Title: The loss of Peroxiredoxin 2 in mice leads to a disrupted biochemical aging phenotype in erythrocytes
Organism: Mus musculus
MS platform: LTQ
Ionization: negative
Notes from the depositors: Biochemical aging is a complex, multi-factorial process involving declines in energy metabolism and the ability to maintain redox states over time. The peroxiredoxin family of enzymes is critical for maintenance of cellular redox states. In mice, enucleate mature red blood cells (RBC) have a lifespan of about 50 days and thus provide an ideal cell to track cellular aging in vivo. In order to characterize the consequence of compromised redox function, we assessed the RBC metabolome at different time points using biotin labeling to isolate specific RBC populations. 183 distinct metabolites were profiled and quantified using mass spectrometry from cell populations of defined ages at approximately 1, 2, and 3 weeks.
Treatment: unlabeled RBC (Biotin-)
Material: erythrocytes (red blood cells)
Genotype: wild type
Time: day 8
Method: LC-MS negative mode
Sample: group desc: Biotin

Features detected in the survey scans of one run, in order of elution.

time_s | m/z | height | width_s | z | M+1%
243 | 215.2 | 4.3e3 | 2 | - | -
243 | 246.2 | 2.4e3 | 8 | - | -
243 | 462.5 | 1.6e3 | 2 | - | -
243 | 540.4 | 1.2e3 | 5 | - | -
243 | 348.1 | 1.2e3 | 2 | - | -
243 | 525.9 | 1.1e3 | 3 | - | -
243 | 177.1 | 5.2e3 | 7 | - | -
243 | 236.3 | 3.0e3 | 2 | - | -
243 | 586.0 | 2.0e3 | 3 | - | -
243 | 678.3 | 1.9e3 | 3 | - | -
243 | 578.1 | 1.7e3 | 2 | - | -
243 | 398.9 | 1.7e3 | 2 | - | -
243 | 484.7 | 1.6e3 | 5 | - | -
243 | 238.0 | 1.6e3 | 4 | - | -
243 | 474.2 | 1.5e3 | 2 | - | -
243 | 610.9 | 1.4e3 | 3 | - | -
243 | 377.5 | 1.4e3 | 4 | - | -
243 | 429.0 | 1.4e3 | 12 | - | -
243 | 289.2 | 1.4e3 | 4 | - | -
243 | 274.2 | 1.3e3 | 8 | - | -
243 | 360.0 | 1.3e3 | 3 | - | -
243 | 445.6 | 1.3e3 | 3 | - | -
243 | 469.6 | 1.3e3 | 4 | - | -
243 | 336.3 | 1.2e3 | 2 | - | -
243 | 635.3 | 1.2e3 | 4 | - | -
243 | 300.4 | 1.2e3 | 4 | - | -
244 | 312.1 | 3.9e3 | 4 | - | -
244 | 271.2 | 3.1e3 | 4 | - | -
244 | 531.4 | 2.8e3 | 5 | - | -
244 | 296.2 | 2.6e3 | 3 | - | -
244 | 148.2 | 2.5e3 | 3 | - | -
244 | 874.3 | 2.5e3 | 4 | - | -
244 | 586.4 | 2.5e3 | 3 | - | -
244 | 344.2 | 2.1e3 | 3 | - | -
244 | 286.7 | 2.1e3 | 3 | - | -
244 | 293.3 | 2.1e3 | 13 | - | -
244 | 326.8 | 2.0e3 | 3 | - | -
244 | 696.1 | 2.0e3 | 4 | - | -
244 | 262.2 | 1.9e3 | 3 | - | -
244 | 273.3 | 1.8e3 | 3 | - | -
244 | 176.1 | 1.7e3 | 10 | - | -
244 | 194.2 | 1.6e3 | 11 | - | -
244 | 795.5 | 1.4e3 | 2 | - | -
244 | 555.1 | 1.4e3 | 3 | - | -
244 | 767.5 | 1.3e3 | 2 | - | -
244 | 392.3 | 1.3e3 | 3 | - | -
244 | 468.6 | 1.3e3 | 5 | - | -
244 | 383.8 | 1.2e3 | 3 | - | -
244 | 391.3 | 1.2e3 | 4 | - | -
244 | 693.4 | 1.2e3 | 4 | - | -
244 | 623.8 | 1.1e3 | 3 | - | -
244 | 794.2 | 1.1e3 | 5 | - | -
244 | 314.9 | 8.8e3 | 3 | - | -
244 | 203.1 | 7.1e3 | 3 | - | -
244 | 205.1 | 6.6e3 | 3 | - | -
244 | 155.3 | 5.9e3 | 3 | - | -
244 | 316.0 | 5.4e3 | 3 | - | -
244 | 218.1 | 4.9e3 | 2 | - | -
244 | 178.2 | 3.5e3 | 4 | - | -
244 | 258.5 | 3.3e3 | 3 | - | -
244 | 216.9 | 3.0e3 | 3 | - | -
244 | 372.3 | 2.5e3 | 4 | - | -
244 | 208.0 | 2.5e3 | 3 | - | -
244 | 192.1 | 2.2e3 | 3 | - | -
244 | 631.7 | 1.9e3 | 5 | - | -
244 | 110.3 | 1.8e3 | 5 | - | -
244 | 328.9 | 1.8e3 | 8 | - | -
244 | 224.2 | 1.7e3 | 15 | - | -
244 | 601.9 | 1.5e3 | 3 | - | -
244 | 291.1 | 1.5e3 | 5 | - | -
244 | 429.8 | 1.4e3 | 4 | - | -
244 | 266.2 | 1.4e3 | 6 | - | -
244 | 441.8 | 1.3e3 | 4 | - | -
244 | 409.1 | 1.3e3 | 2 | - | -
244 | 717.0 | 1.2e3 | 3 | - | -
244 | 234.2 | 1.2e3 | 3 | - | -
244 | 219.1 | 1.5e4 | 2 | - | -
244 | 587.9 | 8.6e3 | 2 | - | -
244 | 174.1 | 2.2e3 | 7 | - | -
244 | 646.8 | 2.0e3 | 3 | - | -
244 | 509.4 | 1.9e3 | 3 | - | -
244 | 417.2 | 1.8e3 | 7 | - | -
244 | 331.4 | 1.8e3 | 2 | - | -
244 | 419.8 | 1.6e3 | 3 | - | -
244 | 235.1 | 1.3e3 | 3 | - | -
244 | 410.9 | 1.3e3 | 2 | - | -
244 | 431.7 | 1.2e3 | 3 | - | -
244 | 545.5 | 1.2e3 | 5 | - | -
244 | 714.2 | 1.2e3 | 3 | - | -
244 | 650.5 | 1.2e3 | 3 | - | -
244 | 402.2 | 1.1e3 | 4 | - | -
244 | 629.3 | 1.1e3 | 2 | - | -
244 | 247.8 | 1.1e3 | 4 | - | -
245 | 154.2 | 3.1e3 | 2 | - | -
245 | 350.4 | 2.6e3 | 2 | - | -
245 | 246.9 | 2.4e3 | 4 | - | -
245 | 500.3 | 1.7e3 | 4 | - | -
245 | 759.7 | 1.6e3 | 4 | - | -
245 | 216.1 | 1.6e3 | 7 | - | -
245 | 609.6 | 1.3e3 | 2 | - | -
